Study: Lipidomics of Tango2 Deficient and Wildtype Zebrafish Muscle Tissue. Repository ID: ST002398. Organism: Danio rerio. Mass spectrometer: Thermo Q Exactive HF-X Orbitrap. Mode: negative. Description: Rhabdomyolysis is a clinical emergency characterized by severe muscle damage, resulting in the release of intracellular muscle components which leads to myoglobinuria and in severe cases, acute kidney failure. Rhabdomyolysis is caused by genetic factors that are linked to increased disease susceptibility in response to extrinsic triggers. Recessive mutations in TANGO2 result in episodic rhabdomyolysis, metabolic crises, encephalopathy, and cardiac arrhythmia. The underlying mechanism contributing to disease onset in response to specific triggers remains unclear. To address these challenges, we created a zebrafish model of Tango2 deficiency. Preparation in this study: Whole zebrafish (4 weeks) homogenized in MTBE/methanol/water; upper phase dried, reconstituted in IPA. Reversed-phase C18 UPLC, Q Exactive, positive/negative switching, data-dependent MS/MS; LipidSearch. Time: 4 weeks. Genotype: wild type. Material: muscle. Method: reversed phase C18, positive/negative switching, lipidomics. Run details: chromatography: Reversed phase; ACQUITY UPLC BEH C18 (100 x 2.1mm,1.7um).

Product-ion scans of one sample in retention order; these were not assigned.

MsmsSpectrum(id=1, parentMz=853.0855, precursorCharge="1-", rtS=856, mz_values=np.array([60.944,60.948,94.986,104.988,207.812,213.013,245.247,701.579,701.711,743.811,853.090]), intensity_values=np.array([0.31,0.33,0.13,0.14,0.16,0.22,0.15,0.15,0.23,0.16,1.00]))

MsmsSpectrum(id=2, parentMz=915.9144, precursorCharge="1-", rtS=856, mz_values=np.array([95.978,613.955,708.620,708.748,915.912]), intensity_values=np.array([0.27,0.29,0.92,0.30,1.00]))

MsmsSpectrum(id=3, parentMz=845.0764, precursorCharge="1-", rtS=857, mz_values=np.array([60.941,60.945,203.183,702.019,845.067]), intensity_values=np.array([0.95,0.55,0.44,0.93,1.00]))

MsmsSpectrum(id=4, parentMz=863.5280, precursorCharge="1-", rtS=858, mz_values=np.array([60.946,177.199,213.014,249.255,371.423,701.821,817.935]), intensity_values=np.array([1.00,0.34,0.82,0.31,0.46,0.55,0.34]))

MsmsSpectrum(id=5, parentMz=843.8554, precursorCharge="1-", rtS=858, mz_values=np.array([166.165,215.919,217.038,843.853]), intensity_values=np.array([0.10,1.00,0.10,0.32]))

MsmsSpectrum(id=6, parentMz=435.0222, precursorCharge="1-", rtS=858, mz_values=np.array([215.893,215.919,307.001,310.995,327.007,347.013,367.021,374.991,394.995,415.022,435.023]), intensity_values=np.array([0.01,0.04,0.01,0.01,0.02,0.02,0.01,0.01,0.01,0.02,1.00]))

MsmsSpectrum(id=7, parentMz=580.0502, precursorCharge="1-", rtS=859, mz_values=np.array([67.932,108.866,209.267,218.096,218.121,274.288,347.031,367.036,486.925,491.047,559.037,560.045,580.050]), intensity_values=np.array([0.01,0.01,0.01,0.03,0.01,0.01,0.01,0.08,0.01,0.01,0.02,0.02,1.00]))

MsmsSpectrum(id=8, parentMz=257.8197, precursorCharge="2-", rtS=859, mz_values=np.array([219.845,221.842,257.819]), intensity_values=np.array([0.46,1.00,0.03]))

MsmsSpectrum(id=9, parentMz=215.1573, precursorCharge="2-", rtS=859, mz_values=np.array([50.680,60.592,69.626,99.924,109.210,111.080,112.856,116.995,125.872,127.870,128.995,153.128,157.863,159.042,164.994,166.992,167.008,171.102,175.001,182.860,194.987,195.007,197.118,219.092]), intensity_values=np.array([0.04,0.09,0.05,0.05,0.05,0.05,0.04,0.06,1.00,0.05,0.13,0.13,0.25,0.14,0.05,0.36,0.07,0.06,0.06,0.62,0.52,0.12,0.11,0.23]))

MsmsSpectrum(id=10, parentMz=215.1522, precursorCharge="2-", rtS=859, mz_values=np.array([50.579,60.284,60.947,70.388,116.995,125.872,126.880,128.995,141.506,153.127,157.862,159.042,164.993,166.992,167.008,171.102,182.859,186.999,193.857,194.987,195.006,197.117]), intensity_values=np.array([0.07,0.06,0.11,0.06,0.12,1.00,0.08,0.22,0.06,0.14,0.32,0.15,0.06,0.44,0.10,0.08,0.88,0.09,0.06,0.71,0.16,0.12]))

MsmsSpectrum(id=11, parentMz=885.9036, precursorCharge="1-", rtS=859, mz_values=np.array([273.022,321.371,358.961,701.920,702.044,885.900]), intensity_values=np.array([0.13,0.14,0.17,0.19,0.22,1.00]))

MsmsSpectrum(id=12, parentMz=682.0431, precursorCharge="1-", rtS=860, mz_values=np.array([64.994,85.957,92.995,143.011,152.810,213.015,218.964,229.011,238.175,239.012,430.822,453.033,497.717,650.049,682.042]), intensity_values=np.array([0.03,0.03,0.05,0.23,0.03,0.36,0.16,0.05,0.03,0.05,0.03,1.00,0.03,0.08,0.44]))

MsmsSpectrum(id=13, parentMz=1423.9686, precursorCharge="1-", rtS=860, mz_values=np.array([113.961,152.995,178.038,253.218,255.231,277.217,279.233,281.250,301.724,415.227,708.375,836.219]), intensity_values=np.array([0.11,1.00,0.12,0.67,0.20,0.36,0.86,0.80,0.17,0.15,0.27,0.13]))

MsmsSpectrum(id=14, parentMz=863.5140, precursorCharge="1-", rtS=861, mz_values=np.array([60.942,213.014,656.695,702.139]), intensity_values=np.array([0.67,1.00,0.38,0.48]))

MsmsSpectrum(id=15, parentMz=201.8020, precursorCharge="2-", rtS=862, mz_values=np.array([159.893,164.836,166.833,201.802]), intensity_values=np.array([0.04,1.00,0.31,0.80]))

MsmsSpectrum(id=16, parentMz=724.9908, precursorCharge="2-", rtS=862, mz_values=np.array([152.995,166.861,215.016,215.042,253.217,255.233,277.218,278.219,279.234,280.237,281.249,282.253,283.258,307.264,413.209,415.224,417.242]), intensity_values=np.array([0.24,0.02,0.19,0.08,0.03,0.03,0.25,0.07,0.78,0.15,1.00,0.18,0.02,0.02,0.04,0.07,0.03]))

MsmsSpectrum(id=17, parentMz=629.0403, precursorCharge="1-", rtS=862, mz_values=np.array([163.174,184.002,218.986,373.895,433.022,461.005,481.002,609.032,629.040]), intensity_values=np.array([0.01,0.01,0.05,0.01,0.01,0.01,0.01,0.03,1.00]))

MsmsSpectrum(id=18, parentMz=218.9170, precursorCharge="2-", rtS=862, mz_values=np.array([60.810,60.813,61.987,130.889,135.024,142.898,142.992,154.991,158.892,159.893,160.841,166.864,170.987,171.004,172.883,174.990,175.037,178.993,179.010,184.876,190.992,198.982,198.999,201.835,201.879,202.887,215.560,215.586]), intensity_values=np.array([0.12,0.20,0.29,0.10,0.11,0.10,0.11,0.13,0.21,0.15,1.00,0.11,0.28,0.11,0.10,0.78,0.18,0.47,0.11,0.14,0.24,0.45,0.51,0.41,0.20,0.29,0.54,0.50]))

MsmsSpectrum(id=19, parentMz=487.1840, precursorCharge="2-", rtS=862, mz_values=np.array([52.056,54.892,60.810,73.040,79.533,80.164,85.040,86.409,95.835,143.250,157.947,173.058,195.329,215.551,215.578,259.107,269.368,408.010,446.990,466.999,487.183]), intensity_values=np.array([0.04,0.04,0.10,0.69,0.04,0.04,0.09,0.04,0.04,0.04,0.04,0.05,0.04,0.27,0.26,1.00,0.04,0.05,0.04,0.06,0.57]))

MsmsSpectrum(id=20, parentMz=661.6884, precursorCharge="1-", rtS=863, mz_values=np.array([60.942,84.083,220.946,227.140,661.688]), intensity_values=np.array([0.14,0.05,0.05,0.05,1.00]))

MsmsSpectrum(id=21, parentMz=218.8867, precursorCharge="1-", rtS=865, mz_values=np.array([61.987,130.888,130.992,132.990,142.898,154.993,160.842,170.987,171.004,172.883,174.990,175.037,178.993,179.010,184.876,190.991,198.982,199.000,201.834,201.880,202.886]), intensity_values=np.array([0.26,0.14,0.11,0.24,0.15,0.17,0.87,0.42,0.17,0.16,1.00,0.24,0.62,0.13,0.17,0.34,0.50,0.78,0.34,0.21,0.19]))

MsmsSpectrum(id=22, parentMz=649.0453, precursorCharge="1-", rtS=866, mz_values=np.array([60.946,213.015,347.011,367.019,387.029,435.023,521.026,580.046,629.039,644.927,649.046]), intensity_values=np.array([0.03,0.02,0.02,0.02,0.01,0.22,0.01,0.02,0.03,0.01,1.00]))

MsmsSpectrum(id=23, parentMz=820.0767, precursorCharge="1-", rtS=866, mz_values=np.array([218.129,218.155,281.251,283.266,289.930,479.905,582.694,820.074]), intensity_values=np.array([0.38,0.34,0.22,0.16,0.18,0.13,0.15,1.00]))

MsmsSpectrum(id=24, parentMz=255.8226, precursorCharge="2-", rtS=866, mz_values=np.array([219.845]), intensity_values=np.array([1.00]))

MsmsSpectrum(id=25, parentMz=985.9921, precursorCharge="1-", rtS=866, mz_values=np.array([107.855,301.716,702.738,927.940]), intensity_values=np.array([0.35,0.78,1.00,0.69]))

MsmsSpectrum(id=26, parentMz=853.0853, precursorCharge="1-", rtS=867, mz_values=np.array([60.947,63.976,108.971,115.116,140.922,213.015,702.177,853.089]), intensity_values=np.array([0.38,0.12,0.12,0.11,0.13,0.17,0.17,1.00]))

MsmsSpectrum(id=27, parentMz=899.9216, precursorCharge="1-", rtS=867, mz_values=np.array([158.248,186.240,899.921]), intensity_values=np.array([0.15,0.17,1.00]))

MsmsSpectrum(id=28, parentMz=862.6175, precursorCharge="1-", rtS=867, mz_values=np.array([60.951,62.068,88.015,93.951,141.880,213.016,321.801,407.299,709.848,750.010]), intensity_values=np.array([0.72,0.33,0.38,0.39,0.30,0.96,0.39,0.38,1.00,0.40]))

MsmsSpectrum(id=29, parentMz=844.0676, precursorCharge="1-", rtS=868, mz_values=np.array([60.947,67.081,453.370,702.607,740.342,815.858]), intensity_values=np.array([1.00,0.37,0.41,0.65,0.40,0.40]))

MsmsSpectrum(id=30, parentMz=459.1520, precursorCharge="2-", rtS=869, mz_values=np.array([60.785,62.274,64.669,69.948,72.261,111.372,154.449,181.547,215.726,215.753,240.209,245.091,375.831,398.997,418.989,438.989,459.150]), intensity_values=np.array([0.05,0.03,0.03,0.02,0.03,0.03,0.02,0.02,0.17,0.10,0.02,1.00,0.02,0.02,0.03,0.03,0.29]))
